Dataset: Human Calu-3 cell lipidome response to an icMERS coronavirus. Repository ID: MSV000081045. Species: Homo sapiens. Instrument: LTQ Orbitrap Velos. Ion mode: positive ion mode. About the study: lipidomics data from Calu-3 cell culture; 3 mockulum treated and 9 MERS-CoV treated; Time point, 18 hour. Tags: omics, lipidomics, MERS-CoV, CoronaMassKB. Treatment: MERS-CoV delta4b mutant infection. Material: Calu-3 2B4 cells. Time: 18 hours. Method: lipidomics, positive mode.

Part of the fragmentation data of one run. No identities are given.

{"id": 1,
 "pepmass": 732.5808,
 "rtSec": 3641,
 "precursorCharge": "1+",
 "mz_array": [393.3773,392.3785,394.3669,714.7162,340.3600,365.3244,339.3430,341.3406,364.3198,366.3198,368.4013,713.7996,591.6468],
 "intensity_array": [100,65,60,31,25,17,16,14,13,9,7,5,5]}

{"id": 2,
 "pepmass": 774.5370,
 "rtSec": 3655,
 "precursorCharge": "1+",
 "mz_array": [183.9777,731.5916,184.9795,633.7000,167.8711,756.7724],
 "intensity_array": [100,19,17,6,5,4]}

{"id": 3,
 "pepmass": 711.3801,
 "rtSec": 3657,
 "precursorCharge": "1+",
 "mz_array": [337.3614,694.4649,340.0674,319.3430,612.6482,693.7914,590.6211,442.4612,591.7411,613.6891,441.4148],
 "intensity_array": [100,43,24,21,19,17,16,9,9,8,4]}

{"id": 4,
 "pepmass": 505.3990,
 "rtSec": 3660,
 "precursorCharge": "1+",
 "mz_array": [487.5439,488.5458,496.7280,455.6502,445.4825,469.4854,449.5305,431.4674,151.1199,447.4050,207.2664,123.1517,489.6672,459.7561],
 "intensity_array": [100,38,23,20,10,9,9,6,6,6,6,6,5,4]}

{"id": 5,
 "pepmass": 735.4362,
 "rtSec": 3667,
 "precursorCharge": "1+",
 "mz_array": [379.3796,361.4023,718.4801,322.0161,183.9942,717.7327,611.6276,589.6532,593.6805,594.7576],
 "intensity_array": [100,33,27,25,14,11,9,7,6,5]}

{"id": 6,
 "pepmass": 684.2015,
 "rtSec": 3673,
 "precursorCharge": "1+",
 "mz_array": [341.0176,359.0285,355.0701,221.0844,429.0884,149.0448,225.0430,281.0511,285.0097,400.9845,239.0950,299.0617,266.9988,207.0324,147.0655,475.0031,223.0637,418.9951],
 "intensity_array": [100,72,67,44,39,27,26,19,17,16,14,13,10,9,9,8,7,4]}

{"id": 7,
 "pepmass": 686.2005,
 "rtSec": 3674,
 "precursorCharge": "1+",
 "mz_array": [341.0175,343.0156,149.0448,359.0285,221.0843,361.0261,342.0181,225.0431,360.0289,285.0096,355.0700,357.0681,281.0512,287.0066,147.0656,223.0795,402.9827,239.0950],
 "intensity_array": [100,100,87,76,74,72,59,58,43,41,33,32,28,25,24,24,23,22]}

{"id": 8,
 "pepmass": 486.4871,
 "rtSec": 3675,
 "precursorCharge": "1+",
 "mz_array": [468.5504,469.4872,426.3339,431.5269,441.4644,377.3605,427.3674,442.4543,470.2458,399.2990,477.5571,451.4326,312.3335,235.2225,444.1888,412.8473,344.4152,404.2072],
 "intensity_array": [100,71,40,36,34,30,26,23,21,19,18,17,16,15,13,13,13,9]}

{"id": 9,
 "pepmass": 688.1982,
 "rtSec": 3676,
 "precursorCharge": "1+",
 "mz_array": [343.0153,361.0259,357.0676,344.0153,345.0128,221.0844,149.0450,342.0176,341.0176,223.0805,431.0858,363.0239,225.0435,359.0602,433.0861,362.0269,358.0682,360.0291],
 "intensity_array": [100,67,61,42,40,40,38,37,34,33,33,30,27,27,27,27,24,24]}

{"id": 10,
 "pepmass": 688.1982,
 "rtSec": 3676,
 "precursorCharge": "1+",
 "mz_array": [431.1366,433.1189,432.1295,430.1336,357.0910,343.0366,429.0970,356.0835,359.1667,358.0880,344.0756,345.1294,342.1644,355.1328,341.0195,449.1393],
 "intensity_array": [100,84,49,23,20,16,15,10,10,10,7,6,6,5,4,4]}

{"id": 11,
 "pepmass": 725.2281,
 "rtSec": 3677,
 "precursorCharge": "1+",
 "mz_array": [364.2580,681.6068,707.7477,365.3483,627.6129,666.7138,682.5726,361.2922,706.7234,600.6797,708.6539,626.6708,640.4646,578.6730,601.8035,668.7492,599.8582,667.6070],
 "intensity_array": [100,59,58,39,39,35,35,30,29,28,19,18,17,15,15,12,11,11]}

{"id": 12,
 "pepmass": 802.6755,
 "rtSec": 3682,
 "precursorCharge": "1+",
 "mz_array": [184.0733,759.5288,661.5524,622.6131,164.0083,120.9660,463.2217,335.3308],
 "intensity_array": [100,12,11,10,9,7,5,4]}

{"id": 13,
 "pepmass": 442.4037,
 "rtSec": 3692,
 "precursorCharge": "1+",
 "mz_array": [338.3996,424.4036,382.4176,425.4377,413.2671],
 "intensity_array": [100,11,8,7,4]}

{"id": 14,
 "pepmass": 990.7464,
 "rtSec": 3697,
 "mz_array": [972.9265,905.4775,836.7725,850.7237,797.7875,796.9916,930.9094,497.0546,826.0664,774.8906,875.8270,973.7665,463.3404,808.7121,644.6821,408.3258,666.7261,856.5457],
 "intensity_array": [100,69,40,33,30,30,24,24,23,21,21,18,17,16,15,15,15,15]}

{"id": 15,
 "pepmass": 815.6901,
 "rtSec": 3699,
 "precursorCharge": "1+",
 "mz_array": [184.0239,797.7738,185.0191,186.0548,630.6411],
 "intensity_array": [100,28,27,7,5]}

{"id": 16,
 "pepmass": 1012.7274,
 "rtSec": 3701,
 "mz_array": [850.8179,851.8057],
 "intensity_array": [100,27]}

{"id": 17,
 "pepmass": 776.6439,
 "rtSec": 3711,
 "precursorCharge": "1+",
 "mz_array": [184.0732,652.6002,185.0768,186.0775],
 "intensity_array": [100,29,22,8]}

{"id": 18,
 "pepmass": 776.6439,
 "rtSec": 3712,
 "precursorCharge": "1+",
 "mz_array": [183.9784,652.6511,184.9487,635.6344,776.6500,185.9575],
 "intensity_array": [100,34,25,22,8,7]}

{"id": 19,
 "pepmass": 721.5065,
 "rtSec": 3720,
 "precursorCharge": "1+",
 "mz_array": [183.9976,703.8200,663.6969,702.7498,185.0765,606.8004,686.8082,661.6935,381.4408,704.7447,227.2373,660.8627,665.4440,465.5228,580.8104,623.6413,540.6614],
 "intensity_array": [100,30,16,10,10,9,8,8,8,6,6,6,6,5,5,4,4]}

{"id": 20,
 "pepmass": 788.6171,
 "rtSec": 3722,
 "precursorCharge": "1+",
 "mz_array": [183.9890,184.9614,604.6426,771.8201],
 "intensity_array": [100,11,7,6]}

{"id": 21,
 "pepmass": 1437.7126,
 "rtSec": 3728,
 "mz_array": [370.4575,870.8101,1378.4731,1352.2681,1308.4802,1322.1130,1250.0269,871.6144,575.3333,752.7199,1013.0175,881.8644,941.0953,1221.2847,1420.2704,1163.4086,504.5685,731.8217],
 "intensity_array": [100,54,49,39,34,34,32,31,28,25,25,24,24,24,23,20,20,17]}

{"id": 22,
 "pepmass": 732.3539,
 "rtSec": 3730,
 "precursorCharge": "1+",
 "mz_array": [732.3553,184.0731,258.0209,183.8390,595.7037,341.9240,229.0615,640.3069,526.8438,566.7216,339.3470],
 "intensity_array": [100,96,7,6,6,5,5,5,5,5,4]}

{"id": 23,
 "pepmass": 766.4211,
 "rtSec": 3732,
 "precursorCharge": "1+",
 "mz_array": [184.0731,146.9816,723.5262,164.0086,707.4993,120.9662,668.4727,279.2681,625.5663,603.5770,321.3144,441.2358],
 "intensity_array": [100,24,23,23,20,13,13,7,7,5,5,4]}

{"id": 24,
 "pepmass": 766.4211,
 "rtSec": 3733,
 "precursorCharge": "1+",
 "mz_array": [723.5922,707.4952,668.5533,184.0835,625.5271,749.6425,748.7160,747.7922,428.3963,667.9257],
 "intensity_array": [100,94,19,17,16,10,9,6,5,4]}

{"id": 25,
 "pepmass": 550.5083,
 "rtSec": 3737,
 "mz_array": [477.4510,476.4026,533.5258,532.6950,270.2086,495.2723,284.2789,421.3179],
 "intensity_array": [100,46,29,19,6,6,5,4]}

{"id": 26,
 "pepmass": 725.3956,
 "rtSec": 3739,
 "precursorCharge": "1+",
 "mz_array": [351.3423,708.3986,333.3685,340.0498,707.5306],
 "intensity_array": [100,39,28,24,6]}

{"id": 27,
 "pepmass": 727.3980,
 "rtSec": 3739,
 "mz_array": [351.4160,710.5742,709.9435,342.0756,333.4141,334.3698,340.1431,341.0401,681.5402,370.6636,669.7914,362.3302],
 "intensity_array": [100,74,36,35,29,12,12,12,8,7,6,5]}

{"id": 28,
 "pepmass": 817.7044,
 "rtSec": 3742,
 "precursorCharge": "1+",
 "mz_array": [184.0157,185.0007,655.7504,799.8110,186.0171,632.6812],
 "intensity_array": [100,24,15,13,6,4]}

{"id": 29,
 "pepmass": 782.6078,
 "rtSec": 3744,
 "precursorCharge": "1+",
 "mz_array": [420.3411,392.3238,723.5582,391.3937,363.2917,764.6833,641.6673,599.5882,390.3189],
 "intensity_array": [100,87,48,34,22,22,14,8,4]}

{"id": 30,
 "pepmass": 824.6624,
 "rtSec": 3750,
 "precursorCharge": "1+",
 "mz_array": [683.6894,183.9876,765.6678],
 "intensity_array": [100,31,16]}
